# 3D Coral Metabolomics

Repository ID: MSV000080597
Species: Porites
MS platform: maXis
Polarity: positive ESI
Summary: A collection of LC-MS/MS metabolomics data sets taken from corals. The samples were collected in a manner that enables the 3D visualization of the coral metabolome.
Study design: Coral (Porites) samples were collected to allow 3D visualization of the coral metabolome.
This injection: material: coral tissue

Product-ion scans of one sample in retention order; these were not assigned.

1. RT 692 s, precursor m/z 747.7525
164.088 (19), 258.813 (22), 312.781 (20), 318.775 (18), 369.783 (23), 370.737 (53), 371.781 (20), 372.736 (87), 374.735 (60), 424.784 (26), 425.740 (59), 427.737 (34), 428.700 (42), 430.697 (100), 432.690 (46), 481.698 (23), 483.699 (34), 485.697 (25)

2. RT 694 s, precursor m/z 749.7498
196.861 (24), 254.820 (23), 256.813 (19), 314.781 (19), 316.767 (22), 372.738 (53), 374.734 (37), 376.731 (28), 427.735 (71), 428.704 (38), 429.737 (32), 430.697 (100), 432.690 (60), 478.746 (20), 480.744 (38), 483.704 (19), 486.654 (20), 488.660 (21)

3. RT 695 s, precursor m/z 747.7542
254.825 (24), 312.780 (18), 314.773 (30), 321.178 (17), 367.779 (38), 370.740 (30), 371.778 (26), 372.734 (86), 374.736 (57), 376.728 (19), 427.735 (69), 428.695 (46), 429.730 (35), 430.695 (100), 432.692 (44), 478.741 (22), 480.751 (35), 483.699 (38)

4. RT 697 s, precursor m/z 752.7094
254.821 (18), 256.817 (31), 312.790 (21), 314.777 (18), 372.731 (30), 373.772 (17), 374.738 (22), 376.731 (30), 428.693 (44), 430.690 (79), 432.690 (100), 434.687 (31), 480.743 (25), 483.708 (25), 485.691 (29), 487.707 (17), 488.650 (70), 490.656 (56)

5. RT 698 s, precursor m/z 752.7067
254.827 (31), 256.819 (21), 258.817 (12), 370.743 (18), 372.734 (16), 374.729 (30), 376.727 (21), 428.703 (28), 429.727 (15), 430.693 (100), 430.741 (12), 431.741 (14), 432.692 (59), 434.689 (30), 483.702 (14), 486.652 (27), 488.651 (80), 490.653 (12)

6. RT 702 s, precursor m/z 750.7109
196.866 (18), 254.826 (23), 258.819 (15), 372.738 (52), 374.736 (27), 376.726 (33), 425.741 (24), 427.732 (22), 428.700 (52), 429.735 (14), 430.695 (94), 431.749 (15), 432.693 (100), 482.726 (21), 483.701 (28), 485.694 (22), 487.684 (19), 488.651 (31)

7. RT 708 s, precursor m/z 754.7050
254.824 (45), 256.818 (22), 258.813 (19), 376.730 (21), 430.694 (100), 432.690 (97), 434.687 (70), 436.680 (21), 483.690 (31), 485.689 (44), 486.657 (22), 487.687 (23), 488.656 (82), 489.692 (17), 538.700 (17), 541.653 (17), 544.607 (18), 546.614 (17)

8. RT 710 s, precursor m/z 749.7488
196.864 (18), 208.087 (16), 251.091 (15), 256.816 (23), 314.106 (14), 370.738 (25), 372.735 (24), 374.728 (45), 376.732 (26), 425.738 (25), 427.738 (22), 428.698 (72), 429.713 (19), 430.693 (100), 431.722 (25), 432.690 (97), 480.736 (15), 485.693 (26)

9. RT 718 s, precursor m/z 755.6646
198.855 (17), 233.015 (16), 254.822 (33), 256.818 (17), 372.742 (26), 374.732 (14), 376.739 (15), 430.691 (51), 432.692 (75), 434.689 (43), 467.873 (14), 485.693 (21), 486.652 (23), 487.682 (17), 488.654 (100), 490.650 (50), 544.606 (18), 546.612 (38)

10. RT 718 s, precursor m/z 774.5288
198.860 (47), 254.824 (91), 256.817 (96), 258.816 (37), 260.812 (29), 316.773 (29), 370.739 (25), 372.735 (55), 376.732 (27), 428.700 (25), 430.695 (56), 432.693 (100), 434.688 (33), 490.651 (31), 548.612 (35), 552.594 (34), 604.567 (35), 608.567 (25)

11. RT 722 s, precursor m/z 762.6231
430.698 (22), 434.694 (19), 488.663 (35), 492.652 (36), 541.644 (20), 544.606 (22), 545.647 (22), 546.620 (73), 547.649 (20), 548.616 (100), 550.610 (71), 552.602 (22), 599.616 (22), 601.610 (20), 602.571 (24), 603.617 (20), 604.575 (55), 606.567 (49)

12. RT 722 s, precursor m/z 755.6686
254.824 (18), 256.818 (23), 258.821 (31), 316.769 (18), 370.748 (25), 372.736 (41), 374.736 (41), 376.725 (25), 427.736 (17), 428.706 (27), 430.695 (76), 432.692 (100), 434.694 (67), 485.699 (31), 486.661 (67), 488.657 (91), 544.617 (22), 546.621 (18)

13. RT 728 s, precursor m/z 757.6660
121.105 (26), 198.862 (21), 254.819 (20), 256.818 (30), 258.816 (22), 314.777 (51), 372.730 (31), 374.737 (31), 428.702 (22), 430.695 (39), 432.695 (62), 434.696 (25), 486.659 (27), 487.702 (21), 488.653 (100), 544.619 (30), 546.614 (54), 548.613 (55)

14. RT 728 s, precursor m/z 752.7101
254.826 (43), 256.825 (20), 258.813 (21), 314.776 (25), 372.732 (41), 374.737 (49), 376.731 (26), 427.732 (19), 428.693 (31), 430.696 (90), 432.693 (100), 434.694 (31), 483.697 (25), 485.702 (40), 486.660 (22), 488.657 (94), 490.653 (44), 538.699 (24)

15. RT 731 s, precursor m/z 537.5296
80.946 (5), 85.060 (5), 150.080 (5), 163.001 (5), 218.958 (6), 254.240 (5), 267.153 (5), 280.055 (5), 281.290 (30), 282.276 (100), 282.326 (9), 283.280 (7), 284.284 (7), 287.169 (5), 295.092 (5), 299.300 (18), 300.303 (6), 365.164 (5)

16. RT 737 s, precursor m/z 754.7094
254.826 (30), 256.820 (36), 258.816 (23), 314.770 (28), 370.734 (21), 372.737 (24), 378.737 (19), 430.691 (60), 431.730 (22), 432.690 (63), 434.692 (35), 485.692 (32), 486.662 (34), 487.698 (26), 488.656 (100), 489.689 (22), 490.654 (50), 546.614 (26)

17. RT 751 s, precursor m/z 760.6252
198.863 (29), 254.825 (17), 256.819 (83), 258.817 (36), 370.739 (22), 374.734 (25), 428.701 (70), 430.690 (37), 432.695 (47), 434.689 (50), 436.695 (41), 488.657 (38), 490.651 (82), 546.616 (41), 546.897 (22), 548.611 (100), 550.611 (29), 604.570 (17)

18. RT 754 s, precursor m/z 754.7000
198.859 (15), 254.821 (16), 258.808 (20), 312.777 (15), 314.777 (15), 372.735 (53), 374.733 (21), 376.734 (16), 430.693 (68), 432.690 (100), 434.687 (39), 485.706 (21), 486.655 (25), 487.682 (21), 488.652 (53), 490.651 (21), 543.661 (15), 544.611 (28)

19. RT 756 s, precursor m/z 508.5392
75.075 (6), 102.086 (6), 107.052 (8), 133.090 (7), 136.031 (7), 160.907 (7), 190.065 (6), 196.863 (10), 219.079 (8), 248.158 (8), 254.829 (9), 256.262 (8), 257.261 (9), 284.299 (7), 429.157 (6), 464.494 (6), 505.331 (6), 508.540 (100)

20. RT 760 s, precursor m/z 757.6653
80.946 (30), 196.864 (21), 254.824 (62), 256.822 (52), 314.776 (18), 372.739 (36), 374.734 (39), 428.696 (35), 430.696 (52), 432.693 (56), 434.691 (24), 486.663 (24), 488.658 (75), 490.653 (100), 494.661 (18), 544.612 (42), 546.616 (35), 548.614 (32)

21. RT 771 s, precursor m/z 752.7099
196.862 (37), 254.822 (48), 258.823 (33), 370.735 (29), 372.739 (51), 374.732 (45), 427.738 (28), 428.702 (58), 429.741 (47), 430.700 (62), 432.695 (88), 485.692 (33), 486.659 (55), 487.695 (38), 487.734 (30), 488.656 (100), 490.651 (37), 541.670 (31)

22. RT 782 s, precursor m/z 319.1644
107.056 (11), 111.873 (12), 137.083 (10), 142.074 (11), 147.088 (13), 188.130 (13), 197.076 (11), 210.108 (11), 213.111 (44), 213.146 (12), 223.100 (11), 237.104 (18), 238.111 (32), 262.105 (11), 278.137 (13), 278.210 (10), 279.134 (11), 319.163 (100)

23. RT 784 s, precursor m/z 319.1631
107.058 (22), 119.060 (16), 146.073 (14), 147.090 (12), 159.073 (12), 199.095 (13), 212.104 (20), 213.111 (75), 214.108 (14), 214.131 (13), 215.088 (22), 237.109 (42), 238.106 (38), 249.110 (13), 262.172 (13), 278.140 (30), 279.107 (13), 319.163 (100)

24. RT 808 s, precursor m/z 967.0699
80.946 (18), 118.087 (21), 125.034 (15), 169.034 (13), 529.820 (11), 648.649 (14), 675.884 (11), 696.515 (11), 703.574 (15), 747.687 (15), 810.570 (11), 826.854 (16), 887.833 (13), 916.787 (12), 922.003 (100), 923.007 (20), 923.998 (11), 927.545 (13)
